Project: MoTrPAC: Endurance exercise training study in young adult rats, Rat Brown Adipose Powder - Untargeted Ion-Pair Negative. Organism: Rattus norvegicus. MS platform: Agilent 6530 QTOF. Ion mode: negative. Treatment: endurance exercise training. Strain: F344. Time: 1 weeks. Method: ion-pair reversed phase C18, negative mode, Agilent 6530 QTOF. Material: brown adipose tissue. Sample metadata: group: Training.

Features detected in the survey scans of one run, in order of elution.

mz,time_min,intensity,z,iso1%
788.055,13.67,2.6e3,-,-
796.054,13.67,2.5e3,-,-
660.036,13.67,2.5e3,-,-
814.054,13.67,2.2e3,-,-
362.159,13.69,5.7e3,-,-
359.186,13.69,4.2e3,-,-
738.048,13.69,2.7e3,-,-
704.053,13.69,2.7e3,-,-
662.029,13.69,2.3e3,-,-
545.017,13.69,2.2e3,-,-
1081.719,13.70,7.6e3,-,-
589.015,13.70,2.6e3,-,-
716.044,13.72,3.2e3,-,-
391.288,13.72,3.2e3,-,-
720.042,13.72,3.1e3,-,-
786.058,13.72,2.5e3,-,-
816.060,13.72,2.3e3,-,-
806.058,13.72,2.3e3,-,-
868.064,13.74,4.3e3,-,-
679.028,13.74,4.1e3,-,-
739.045,13.74,3.6e3,1,72
702.033,13.74,2.6e3,-,-
654.034,13.74,2.5e3,-,-
854.054,13.74,2.5e3,-,-
818.057,13.74,2.4e3,-,-
575.012,13.74,2.3e3,-,-
501.004,13.74,2.2e3,-,-
570.013,13.74,2.2e3,-,-
537.343,13.75,8.8e3,1,36
719.028,13.75,4.2e3,-,-
725.035,13.75,3.6e3,-,-
597.017,13.75,3.3e3,-,-
777.049,13.75,3.2e3,-,-
760.044,13.75,3.0e3,-,-
790.052,13.75,3.0e3,-,-
696.030,13.75,2.6e3,-,-
812.036,13.75,2.5e3,-,-
918.227,13.75,2.4e3,-,-
730.038,13.75,2.4e3,-,-
698.033,13.75,2.3e3,-,-
844.059,13.75,2.3e3,-,-
825.049,13.75,2.2e3,-,-
401.899,13.77,1.1e4,-,-
231.944,13.77,5.4e3,-,-
515.313,13.77,4.4e3,-,-
141.017,13.77,4.3e3,-,-
445.302,13.77,2.9e3,-,-
571.013,13.77,2.6e3,1,47
505.003,13.77,2.2e3,-,-
838.542,13.79,8.1e3,1,48
525.343,13.79,4.9e3,1,36
782.480,13.79,4.6e3,1,43
796.496,13.79,4.0e3,-,-
621.362,13.79,3.2e3,-,-
712.411,13.79,3.1e3,-,-
823.052,13.79,2.5e3,-,-
629.017,13.80,2.8e3,-,-
323.186,13.82,4.5e3,-,-
569.010,13.82,3.0e3,-,-
63.993,13.82,2.8e3,-,-
641.020,13.82,2.7e3,-,-
964.267,13.84,4.3e3,-,-
731.028,13.84,2.8e3,-,-
776.046,13.84,2.7e3,-,-
625.016,13.84,2.3e3,-,-
712.033,13.84,2.3e3,-,-
784.053,13.84,2.2e3,-,-
498.290,13.85,8.5e3,1,43
988.266,13.85,3.7e3,1,49
496.305,13.87,6.6e3,1,26
697.024,13.87,2.7e3,-,-
635.016,13.87,2.4e3,-,-
287.121,13.89,1.1e4,-,-
407.278,13.89,1.0e4,1,25
471.265,13.89,5.6e3,-,-
762.041,13.89,2.3e3,-,-
492.256,13.90,6.0e3,-,-
1109.061,13.92,2.3e3,-,-
499.286,13.94,7.1e3,1,31
426.260,13.94,4.0e3,-,-
468.257,13.97,6.0e3,-,-
1085.063,13.97,3.5e3,-,-
660.191,13.97,2.9e3,-,-
745.168,13.97,2.4e3,-,-
830.143,13.97,2.2e3,-,-
411.249,13.99,1.0e4,-,-
280.159,13.99,2.8e3,-,-
1177.054,13.99,2.5e3,-,-
1155.059,13.99,2.5e3,-,-
1093.047,13.99,2.4e3,-,-
920.239,14.00,5.4e3,1,34
472.260,14.00,2.9e3,-,-
1129.052,14.00,2.7e3,-,-
484.276,14.00,2.6e3,-,-
1137.051,14.00,2.5e3,-,-
1151.063,14.00,2.5e3,1,72
1043.048,14.00,2.3e3,-,-
1145.058,14.00,2.3e3,-,-
1197.052,14.00,2.3e3,-,-
1081.717,14.02,7.8e3,-,-
401.337,14.02,3.5e3,-,-
1103.051,14.02,3.1e3,-,-
1099.048,14.02,2.9e3,-,-
1187.060,14.02,2.9e3,-,-
572.310,14.02,2.7e3,-,-
1121.051,14.02,2.6e3,-,-
1179.059,14.02,2.6e3,-,-
1147.051,14.02,2.6e3,-,-
1055.050,14.02,2.4e3,-,-
1191.059,14.02,2.4e3,-,-
1163.056,14.02,2.3e3,-,-
1159.056,14.02,2.2e3,-,-
953.007,14.09,4.9e3,-,-
1139.008,14.09,3.4e3,-,-
1179.012,14.09,3.1e3,-,-
1005.002,14.09,2.4e3,-,-
1046.030,14.09,2.3e3,-,-
1157.019,14.10,3.7e3,-,-
1159.014,14.10,3.1e3,-,-
1185.018,14.10,3.0e3,-,-
1151.012,14.10,2.9e3,-,-
1015.006,14.10,2.6e3,-,-
990.250,14.10,2.5e3,-,-
1043.009,14.10,2.5e3,-,-
1003.006,14.10,2.4e3,-,-
316.908,14.12,7.3e3,-,-
1143.000,14.12,3.6e3,-,-
534.245,14.12,3.4e3,-,-
1107.019,14.12,3.4e3,-,-
1121.009,14.12,3.1e3,-,-
1069.011,14.12,2.9e3,-,-
115.916,14.12,2.9e3,-,-
1101.007,14.12,2.9e3,-,-
928.997,14.12,2.3e3,-,-
512.267,14.14,4.2e3,1,41
1104.998,14.14,3.2e3,-,-
964.993,14.14,2.4e3,-,-
130.941,14.15,1.0e4,-,-
1086.999,14.15,3.5e3,-,-
1191.001,14.15,3.4e3,-,-
1091.004,14.15,3.1e3,-,-
467.268,14.15,2.9e3,-,-
449.313,14.15,2.8e3,-,-
1008.993,14.15,2.8e3,-,-
1047.003,14.15,2.8e3,-,-
1025.004,14.15,2.4e3,-,-
1006.993,14.15,2.3e3,-,-
1166.646,14.17,8.2e3,-,-
1184.998,14.17,3.6e3,-,-
1080.018,14.17,3.1e3,-,-
996.988,14.17,3.0e3,-,-
1018.993,14.17,3.0e3,-,-
1062.990,14.17,2.8e3,-,-
1010.996,14.17,2.6e3,-,-
990.992,14.17,2.5e3,-,-
1192.028,14.17,2.3e3,-,-
996.697,14.19,1.2e4,-,-
911.725,14.19,1.1e4,-,-
1016.253,14.19,4.2e3,1,56
1173.001,14.19,4.1e3,-,-
1140.999,14.19,3.5e3,-,-
1124.999,14.19,3.5e3,-,-
1164.999,14.19,3.4e3,-,-
1068.994,14.19,3.2e3,-,-
1106.996,14.19,3.2e3,-,-
1052.995,14.19,3.1e3,-,-
1076.995,14.19,2.8e3,-,-
1028.996,14.19,2.8e3,-,-
1016.998,14.19,2.6e3,-,-
1010.986,14.19,2.3e3,-,-
954.999,14.19,2.2e3,-,-
1020.016,14.19,2.2e3,-,-
1081.672,14.20,8.7e3,-,-
1155.002,14.20,4.1e3,-,-
1120.998,14.20,3.9e3,-,-
1054.999,14.20,3.7e3,-,-
1167.004,14.20,3.5e3,-,-
1111.005,14.20,3.3e3,-,-
1135.002,14.20,3.2e3,-,-
1050.993,14.20,3.2e3,-,-
1034.997,14.20,3.2e3,-,-
1175.013,14.20,3.1e3,-,-
1030.003,14.20,3.1e3,-,-
1099.000,14.20,3.0e3,-,-
1170.018,14.20,3.0e3,-,-
1060.994,14.20,3.0e3,-,-
1026.994,14.20,2.9e3,-,-
1064.995,14.20,2.9e3,-,-
974.013,14.20,2.8e3,-,-
1000.994,14.20,2.8e3,-,-
564.270,14.22,9.4e3,1,31
231.934,14.22,5.2e3,-,-
283.124,14.22,4.1e3,-,-
553.276,14.22,4.0e3,-,-
1160.997,14.22,3.8e3,-,-
694.926,14.22,3.8e3,-,-
1187.004,14.22,3.7e3,-,-
1159.000,14.22,3.7e3,-,-
1174.995,14.22,3.5e3,-,-
1149.000,14.22,3.5e3,-,-
1132.999,14.22,3.4e3,-,-
1169.000,14.22,3.4e3,-,-
1066.005,14.22,3.3e3,1,104
1157.000,14.22,3.3e3,-,-
1078.995,14.22,3.3e3,-,-
1194.999,14.22,3.2e3,-,-
1042.998,14.22,3.2e3,-,-
1163.000,14.22,3.1e3,-,-
1058.997,14.22,3.1e3,-,-
1076.018,14.22,3.1e3,-,-
1014.994,14.22,3.1e3,-,-
1090.004,14.22,3.0e3,-,-
978.990,14.22,2.5e3,-,-
990.014,14.22,2.4e3,-,-
986.988,14.22,2.3e3,-,-
868.025,14.24,4.0e3,-,-
1193.000,14.24,3.9e3,-,-
1102.997,14.24,3.9e3,-,-
1197.003,14.24,3.6e3,-,-
1126.999,14.24,3.6e3,-,-
1145.000,14.24,3.5e3,1,100
1181.003,14.24,3.4e3,-,-
1090.995,14.24,3.4e3,-,-
1128.999,14.24,3.4e3,-,-
1114.011,14.24,3.4e3,-,-
1171.005,14.24,3.4e3,-,-
1177.006,14.24,3.2e3,-,-
1189.010,14.24,3.2e3,-,-
1002.992,14.24,3.2e3,-,-
1118.998,14.24,3.1e3,-,-
1048.996,14.24,3.0e3,-,-
1058.017,14.24,2.7e3,-,-
988.008,14.24,2.6e3,-,-
554.280,14.24,2.5e3,-,-
910.971,14.24,2.5e3,-,-
402.281,14.24,2.5e3,-,-
918.985,14.24,2.4e3,-,-
950.990,14.24,2.3e3,-,-
826.751,14.25,1.2e4,-,-
1122.976,14.25,5.1e3,-,-
1150.998,14.25,3.4e3,-,-
1088.007,14.25,3.2e3,-,-
1036.997,14.25,3.2e3,-,-
1082.996,14.25,3.2e3,-,-
1046.993,14.25,3.0e3,-,-
1032.993,14.25,3.0e3,-,-
1014.002,14.25,3.0e3,-,-
1008.001,14.25,2.9e3,-,-
992.993,14.25,2.9e3,1,92
1070.998,14.25,2.8e3,-,-
974.983,14.25,2.7e3,-,-
988.989,14.25,2.5e3,-,-
415.335,14.25,2.4e3,-,-
1074.995,14.27,3.8e3,-,-
1124.004,14.27,3.4e3,-,-
1114.998,14.27,3.4e3,-,-
1183.001,14.27,3.2e3,-,-
1094.995,14.27,3.2e3,-,-
1044.008,14.27,3.0e3,-,-
1058.993,14.27,3.0e3,-,-
1016.003,14.27,3.0e3,-,-
1022.994,14.27,2.8e3,-,-
998.991,14.27,2.8e3,-,-
976.985,14.27,2.3e3,-,-
930.983,14.27,2.2e3,-,-
494.254,14.29,8.9e3,-,-
434.267,14.29,6.9e3,1,26
992.255,14.29,6.1e3,1,50
516.231,14.29,3.8e3,-,-
1153.002,14.29,3.6e3,-,-
1131.003,14.29,3.5e3,1,94
1196.018,14.29,3.4e3,-,-
1054.006,14.29,3.4e3,-,-
686.178,14.29,3.3e3,-,-
1080.993,14.29,3.3e3,-,-
1162.013,14.29,3.2e3,-,-
1176.014,14.29,3.1e3,-,-
1012.001,14.29,3.0e3,-,-
1042.993,14.29,2.8e3,-,-
1012.988,14.29,2.7e3,-,-
771.150,14.29,2.6e3,-,-
959.998,14.29,2.6e3,1,93
941.094,14.29,2.5e3,-,-
295.215,14.29,2.3e3,-,-
856.124,14.29,2.2e3,-,-
225.176,14.29,2.2e3,-,-
933.997,14.29,2.2e3,-,-
1037.987,14.30,5.0e3,1,75
572.288,14.30,4.8e3,-,-
952.998,14.30,4.7e3,1,67
1080.003,14.30,3.5e3,-,-
1001.999,14.30,3.4e3,-,-
1178.997,14.30,3.4e3,1,92
1158.010,14.30,3.3e3,-,-
1194.014,14.30,3.3e3,-,-
1032.007,14.30,3.2e3,-,-
1046.003,14.30,3.1e3,-,-
987.995,14.30,3.1e3,-,-
1020.993,14.30,3.0e3,-,-
1152.015,14.30,3.0e3,-,-
1003.999,14.30,3.0e3,1,79
1070.006,14.30,2.9e3,-,-
468.265,14.30,2.6e3,-,-
975.995,14.30,2.4e3,-,-
928.984,14.30,2.2e3,-,-
401.882,14.32,1.0e4,-,-
1098.009,14.32,3.7e3,-,-
1116.998,14.32,3.6e3,1,86
1102.010,14.32,3.6e3,-,-
1168.006,14.32,3.5e3,-,-
1150.011,14.32,3.5e3,-,-
1138.996,14.32,3.4e3,-,-
1058.001,14.32,3.3e3,-,-
1040.002,14.32,3.2e3,-,-
989.996,14.32,3.0e3,-,-
1030.993,14.32,2.8e3,-,-
329.194,14.32,2.6e3,-,-
929.992,14.32,2.2e3,-,-
266.201,14.34,4.2e3,-,-
1108.997,14.34,3.6e3,1,92
1100.006,14.34,3.6e3,-,-
1128.011,14.34,3.5e3,-,-
1074.002,14.34,3.4e3,-,-
1084.001,14.34,3.3e3,1,97
1120.009,14.34,3.3e3,-,-
1048.004,14.34,3.3e3,-,-
1112.009,14.34,3.2e3,1,102
1056.008,14.34,3.2e3,-,-
992.003,14.34,2.9e3,-,-
956.989,14.34,2.7e3,1,93
527.294,14.34,2.7e3,-,-
950.000,14.34,2.6e3,-,-
945.991,14.34,2.6e3,-,-
947.997,14.34,2.3e3,-,-
972.233,14.35,6.8e3,1,47
484.256,14.35,4.2e3,1,43
1104.006,14.35,3.7e3,-,-
1116.009,14.35,3.4e3,-,-
744.924,14.35,3.4e3,-,-
1170.013,14.35,3.2e3,-,-
1034.001,14.35,3.1e3,-,-
1022.003,14.35,3.1e3,-,-
977.992,14.35,2.9e3,-,-
1074.017,14.35,2.8e3,-,-
963.994,14.35,2.8e3,-,-
997.999,14.35,2.7e3,-,-
1000.009,14.35,2.7e3,-,-
352.230,14.35,2.5e3,-,-
1140.010,14.37,3.5e3,-,-
1172.011,14.37,3.5e3,-,-
1160.011,14.37,3.4e3,-,-
1108.011,14.37,3.4e3,-,-
1082.005,14.37,3.3e3,-,-
1096.008,14.37,3.1e3,-,-
1028.003,14.37,2.9e3,-,-
560.258,14.37,2.7e3,-,-
972.002,14.37,2.6e3,-,-
970.990,14.37,2.5e3,-,-
973.997,14.37,2.5e3,-,-
931.993,14.37,2.4e3,-,-
927.993,14.37,2.3e3,-,-
350.111,14.39,6.7e3,-,-
389.294,14.39,6.3e3,-,-
1164.009,14.39,3.7e3,-,-
1136.010,14.39,3.4e3,-,-
1188.012,14.39,3.2e3,-,-
1020.001,14.39,3.2e3,-,-
1036.007,14.39,3.1e3,-,-
1156.011,14.39,3.0e3,-,-
1018.003,14.39,2.9e3,-,-
995.993,14.39,2.9e3,-,-
538.277,14.39,2.8e3,-,-
859.969,14.39,2.7e3,-,-
690.008,14.39,2.7e3,-,-
307.146,14.39,2.7e3,-,-
605.035,14.39,2.7e3,-,-
965.998,14.39,2.5e3,-,-
919.991,14.39,2.3e3,-,-
567.295,14.40,4.7e3,1,47
1086.013,14.40,3.5e3,-,-
1062.005,14.40,3.4e3,-,-
1198.014,14.40,3.3e3,-,-
1142.010,14.40,3.2e3,-,-
1182.016,14.40,3.1e3,-,-
1092.008,14.40,3.1e3,-,-
1050.008,14.40,3.1e3,-,-
1138.011,14.40,3.1e3,-,-
1134.009,14.40,3.0e3,-,-
1009.997,14.40,2.9e3,-,-
573.291,14.40,2.8e3,-,-
946.001,14.40,2.5e3,-,-
969.992,14.40,2.5e3,-,-
949.991,14.40,2.5e3,-,-
940.001,14.40,2.2e3,-,-
132.919,14.42,4.5e3,-,-
300.142,14.42,3.5e3,-,-
1072.005,14.42,3.5e3,-,-
1130.009,14.42,3.4e3,-,-
440.142,14.42,3.4e3,-,-
1066.992,14.42,3.2e3,1,100
